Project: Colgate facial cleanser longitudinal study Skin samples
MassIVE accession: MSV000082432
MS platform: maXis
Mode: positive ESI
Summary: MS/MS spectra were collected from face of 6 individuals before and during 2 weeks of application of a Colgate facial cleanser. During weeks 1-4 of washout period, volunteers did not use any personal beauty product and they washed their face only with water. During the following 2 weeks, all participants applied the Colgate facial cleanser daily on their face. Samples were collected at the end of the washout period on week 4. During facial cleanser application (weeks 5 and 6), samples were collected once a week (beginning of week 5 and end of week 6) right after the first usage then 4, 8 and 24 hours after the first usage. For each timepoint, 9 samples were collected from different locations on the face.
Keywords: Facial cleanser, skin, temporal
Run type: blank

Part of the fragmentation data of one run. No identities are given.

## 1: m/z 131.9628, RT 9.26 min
121.966 100
131.962 18
103.954 8

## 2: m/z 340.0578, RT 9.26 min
340.059 100
338.338 28
245.067 27
225.037 21
202.162 19
203.024 19
161.129 17
127.077 15
234.925 15
259.088 15
116.978 14
198.203 13
153.085 12
299.187 12
247.119 12
338.208 11
99.082 11
291.127 10
109.099 9
295.192 8
321.335 7
307.236 6
321.195 6

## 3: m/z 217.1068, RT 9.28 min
217.104 100
111.045 25
158.121 22
151.982 20
133.966 17
192.992 15
116.002 13
170.987 10
194.995 6

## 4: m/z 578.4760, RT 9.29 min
277.180 100
259.167 53
260.175 33
575.429 33
119.084 29
576.435 23
97.064 22
105.067 21
125.096 20
151.118 19
95.091 18
199.157 18
217.127 18
163.114 16
278.176 15
213.168 13
227.104 13
335.187 13
251.181 12
147.105 12
200.154 12
333.189 11
147.122 11
177.128 11
116.057 11
160.117 11
198.143 11
371.148 11
127.150 11
163.075 11
235.175 11
175.116 10
517.272 10
134.113 10
177.088 10
306.216 10

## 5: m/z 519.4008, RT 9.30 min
263.160 100
519.402 84
517.372 23
159.121 11
517.462 7
209.123 7
397.242 7
327.219 7
378.195 6
264.159 6
173.137 6
473.381 6
123.119 6
152.158 6
203.142 6
111.084 5
150.882 5
119.085 5
201.138 5
133.109 5
501.275 5
439.400 5
397.209 5
471.379 5
125.055 4
178.027 4
413.344 4
221.155 4
223.062 4
233.157 4
326.239 4
95.084 4
217.115 4
365.155 4
453.166 4
269.128 4

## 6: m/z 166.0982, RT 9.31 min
166.100 100
137.967 23
105.036 20
143.991 17
124.091 16
120.982 14
84.956 12
125.988 10
104.976 8

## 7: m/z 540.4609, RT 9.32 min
211.132 100
193.122 32
212.138 22
175.113 18
195.135 15
133.106 11
99.044 9
95.087 8
257.169 7
157.103 6
129.057 6
113.096 6
519.504 5
165.123 5
480.266 5
89.065 5
167.102 5
523.428 5
149.110 5
116.064 5
537.412 5
252.271 4
255.121 4
93.064 4
299.253 4
101.054 4
538.442 4
479.386 4
312.961 4
424.483 4
109.069 4
123.080 4
276.215 4
505.429 4
506.314 4
231.105 4

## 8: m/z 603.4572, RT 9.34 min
319.186 100
320.188 20
601.442 19
305.211 16
317.174 14
177.135 14
301.178 11
109.102 11
107.090 9
133.091 9
287.197 9
503.304 8
348.197 7
270.243 7
347.219 7
181.078 6
259.166 6
97.027 6
303.184 6
531.274 6
280.206 6
432.837 6
523.415 6
181.121 6
194.152 6
227.179 6
279.190 5
389.276 5
101.074 5
177.164 5
254.244 5
305.245 5
455.217 5
456.352 5
143.102 5
227.119 5

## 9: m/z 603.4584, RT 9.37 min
319.187 100
603.450 84
601.445 24
317.178 23
411.355 15
215.138 14
320.185 13
598.486 12
600.466 11
321.204 11
279.196 10
413.380 10
346.254 10
151.106 10
329.233 9
167.109 9
198.990 9
193.117 9
305.203 9
352.079 9
275.164 9
99.039 8
445.351 8
175.151 8
301.202 8
285.141 8
347.213 8
181.120 8
231.125 8
173.116 8
131.032 7
299.263 7
586.308 7
227.195 7
303.150 7
396.372 7

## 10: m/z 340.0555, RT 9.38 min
340.058 100
338.345 19
263.086 10
137.102 8
109.097 8
177.160 8
113.065 8
338.104 8
261.139 8
192.074 7
317.217 7
325.211 7
164.066 6
305.208 6
323.185 6
262.906 6
321.314 6
277.181 5
295.184 5
338.049 5
338.150 4
288.147 4
253.134 3
337.326 3
314.325 2

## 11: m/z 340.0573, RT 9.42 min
340.059 100
321.320 20
201.046 16
317.025 15
318.213 14
338.345 13
109.096 13
295.068 12
331.232 12
165.054 12
338.192 11
256.260 11
163.078 10
210.140 10
225.037 10
273.131 9
207.137 8
253.034 7
322.308 7
209.135 7
197.052 3

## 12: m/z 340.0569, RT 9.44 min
340.060 100
277.220 13
184.172 12
185.029 11
295.183 11
337.202 11
109.100 11
173.129 10
177.062 10
97.064 9
197.040 9
291.106 9
151.110 9
338.113 7
321.282 6
323.192 6
289.249 5
313.102 3
180.002 2
338.207 2

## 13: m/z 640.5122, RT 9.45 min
293.172 100
605.469 76
640.518 50
163.112 38
123.077 34
623.493 34
606.478 34
638.453 33
385.203 30
113.064 29
167.106 29
195.097 29
385.237 29
297.254 28
187.146 26
168.113 26
169.029 26
183.033 26
227.063 26
506.428 26
393.341 25
182.995 25
97.101 24
623.463 24
277.178 24
349.067 23
329.255 23
344.200 23
277.098 22
620.594 22
157.099 22
169.083 21
239.117 21
285.175 21
307.187 21
638.336 21

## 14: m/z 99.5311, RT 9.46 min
99.055 100
98.949 44
99.089 44

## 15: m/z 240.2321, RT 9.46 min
240.229 100
109.065 16
223.105 14
172.902 12

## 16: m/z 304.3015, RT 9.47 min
177.160 100
252.906 97
218.909 96
285.162 81
267.199 76
223.164 63
191.174 62
301.094 36

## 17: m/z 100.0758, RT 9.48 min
100.075 100
82.940 34

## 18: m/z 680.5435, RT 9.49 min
361.238 100
379.247 92
678.533 45
377.223 38
362.244 35
183.102 31
249.153 27
169.126 23
251.161 22
380.252 22
363.255 22
389.278 19
677.523 19
359.225 18
279.162 18
99.046 18
399.227 18
280.199 17
411.362 17
233.150 16
378.227 15
243.140 14
496.264 14
243.172 14
129.060 13
543.412 13
207.142 13
133.084 13
439.209 13
553.339 13
607.403 13
221.121 12
265.219 12
334.178 12
214.180 12
302.246 12

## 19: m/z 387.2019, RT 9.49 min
385.251 100
335.217 96
371.215 92
341.129 86
235.242 80
129.051 77
264.209 77
179.014 71
219.216 66
251.164 66
274.078 65
385.225 64
211.132 61
212.066 61
325.194 61
237.073 59
369.269 54
385.144 54
385.392 54
303.230 52
246.118 51
328.089 49
342.193 49
362.852 47
204.025 46
327.121 45
296.338 42
309.285 40
255.096 32
323.119 29
289.127 14

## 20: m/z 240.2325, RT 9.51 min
240.235 100
235.088 21
199.062 20
233.934 14

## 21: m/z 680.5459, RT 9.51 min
361.234 100
680.546 64
379.248 49
362.237 45
167.108 27
344.228 25
359.219 25
343.221 23
269.176 22
678.537 20
597.967 20
141.092 17
378.239 17
399.207 17
209.120 17
167.143 17
215.133 16
267.162 16
199.090 16
305.141 15
387.240 15
131.087 15
191.184 14
608.400 14
177.122 14
233.155 14
311.179 14
621.460 14
285.170 13
340.291 13
663.443 13
295.193 13
349.125 13
380.249 13
261.155 12
199.165 12

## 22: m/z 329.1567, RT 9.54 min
329.161 100
231.067 19
111.076 18
172.118 18
283.121 14
239.274 14
195.139 14
324.010 13
185.050 13
309.198 12
305.030 10
327.401 10
313.214 9
327.241 9
291.107 8
235.088 8
307.078 5
114.104 4

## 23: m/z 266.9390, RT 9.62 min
238.918 100
220.908 73
202.898 29
266.941 22
243.927 22
184.891 21
221.909 20
261.930 19
227.008 17
174.903 17
209.043 17
186.888 16
225.913 15
200.031 13
193.911 13
117.996 13
152.896 13
222.902 11
239.918 11
201.043 10
228.047 10
265.175 10
204.088 6

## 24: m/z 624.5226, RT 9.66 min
295.190 100
195.103 16
296.195 14
277.180 13
167.109 13
279.196 11
259.166 11
217.157 8
624.528 8
151.114 7
183.104 6
207.066 6
213.113 6
278.182 6
123.086 5
621.382 5
467.410 5
199.144 5
475.986 5
251.099 5
622.026 5
85.066 5
120.086 5
295.260 5
241.161 5
209.119 5
196.101 4
333.954 4
310.200 4
335.246 4
173.100 4
175.128 4
109.061 4
231.090 4
183.214 4
197.104 4

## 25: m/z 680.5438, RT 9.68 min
379.248 100
297.166 56
267.159 32
680.553 31
380.247 31
361.238 24
298.174 22
377.238 20
223.132 18
153.090 17
133.101 17
277.183 17
343.231 16
317.210 15
657.434 15
362.245 15
279.195 14
363.259 14
175.156 14
245.070 14
295.192 14
228.913 13
139.113 13
430.062 13
129.091 13
195.132 12
167.108 12
101.064 12
237.123 11
139.077 11
165.130 11
382.168 11
162.144 11
678.394 11
197.134 10
332.190 10

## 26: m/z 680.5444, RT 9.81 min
379.248 100
361.238 20
380.252 16
279.160 12
343.228 10
267.156 9
362.241 9
297.168 8
363.248 8
345.235 7
680.554 6
381.252 6
251.163 6
307.206 5
233.156 5
425.290 4
663.452 4
345.159 4
268.168 4
265.140 4
344.239 4
551.336 4
378.233 4
597.960 4
234.176 4
359.213 4
170.092 3
195.142 3
207.137 3
201.172 3
196.116 3
657.411 3
384.235 3
224.134 3
665.479 3
678.563 3

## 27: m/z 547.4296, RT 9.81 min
263.163 100
547.434 74
545.402 7
250.920 6
264.169 5
155.070 5
364.216 4
379.346 4
175.991 4
251.041 4
342.247 4
361.272 4
111.119 4
545.238 3
463.036 3
523.358 3
207.028 3
321.207 3
423.147 3
545.482 3
519.350 3
330.285 3
511.308 3
505.244 3
296.205 3
308.130 3
318.209 3
485.266 3
301.143 3
297.078 3
527.314 3
337.205 2
545.369 2
379.035 2
451.338 2
512.475 2

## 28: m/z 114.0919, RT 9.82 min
114.093 100
114.039 19

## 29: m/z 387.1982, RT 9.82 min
387.195 100
385.286 38
175.091 32
367.034 31
369.265 30
133.084 29
203.189 27
202.097 26
351.232 26
326.200 25
385.174 25
115.075 24
325.332 24
383.217 22
385.222 21
123.080 20
366.975 20
129.054 17
376.999 15
325.195 12
385.377 12
297.164 10
341.189 9
327.172 9
367.274 6

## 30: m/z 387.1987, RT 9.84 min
101.067 100
341.197 85
177.089 84
162.976 82
385.256 73
371.218 72
303.169 66
342.329 65
311.149 64
143.100 58
371.331 58
304.191 57
343.150 56
133.081 55
180.089 55
228.972 47
270.073 47
320.179 46
324.120 46
211.196 44
351.177 44
384.030 44
339.147 40
370.271 40
189.091 39
304.154 36
287.142 18

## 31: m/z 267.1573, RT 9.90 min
267.156 100
238.918 69
202.895 67
220.903 64
239.922 59
261.930 46
174.898 45
220.018 37
244.030 37
156.886 32
115.074 31
251.122 31
221.038 29
145.967 28
210.179 25
244.923 25
139.076 24
212.144 22
255.127 21
179.126 19
262.928 18
226.957 16
243.930 13
221.906 12
184.891 11

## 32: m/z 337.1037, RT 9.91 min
337.101 100
242.103 18
335.178 16
123.091 15
335.128 14
208.074 13
333.918 12
301.144 12
326.900 11
297.182 11
331.219 11
135.118 10
254.132 10
111.115 9
295.187 9
295.082 8
317.201 7
321.323 7
331.013 7
226.868 7
281.207 6
309.000 6
249.093 5

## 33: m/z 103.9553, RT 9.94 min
84.942 100
103.956 88

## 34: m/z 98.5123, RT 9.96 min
97.009 100
89.001 95
87.000 89
88.001 84
96.009 75

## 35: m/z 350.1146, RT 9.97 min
302.865 100
325.879 66
258.876 56
222.856 54
327.162 48
178.866 45
266.844 39
304.867 33
328.177 29
180.867 27
230.135 26
262.887 24
260.882 23
303.857 22
305.899 20
261.892 19
311.173 19
194.938 19
213.020 19
262.833 18
339.858 18
329.881 18
190.012 18
327.872 18
350.115 17
110.926 16
316.881 16
241.860 16
240.855 16
278.887 15
246.128 15
329.160 15
308.157 14
201.868 14
326.159 14
276.910 13

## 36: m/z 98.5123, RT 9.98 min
87.004 100
90.949 37
97.010 26
88.002 21
77.997 12
90.006 11
89.967 10
87.071 6

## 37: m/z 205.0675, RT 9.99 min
99.007 100
175.021 51
205.070 35
157.044 13
193.994 10
169.969 9
88.967 9
81.033 9
181.979 8
122.959 8
123.119 8
188.001 7
171.958 7
151.988 6
202.016 6
145.894 5
165.119 5
163.960 4
159.902 4

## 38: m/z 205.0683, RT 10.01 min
99.007 100
205.069 53
175.022 37
175.978 16
181.959 11
81.034 8
193.990 8
150.950 7
169.882 7
164.984 5
168.988 5
149.984 5
102.945 5
163.938 4
173.939 2
100.861 1

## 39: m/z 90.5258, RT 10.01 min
87.005 100
79.021 22
88.004 22
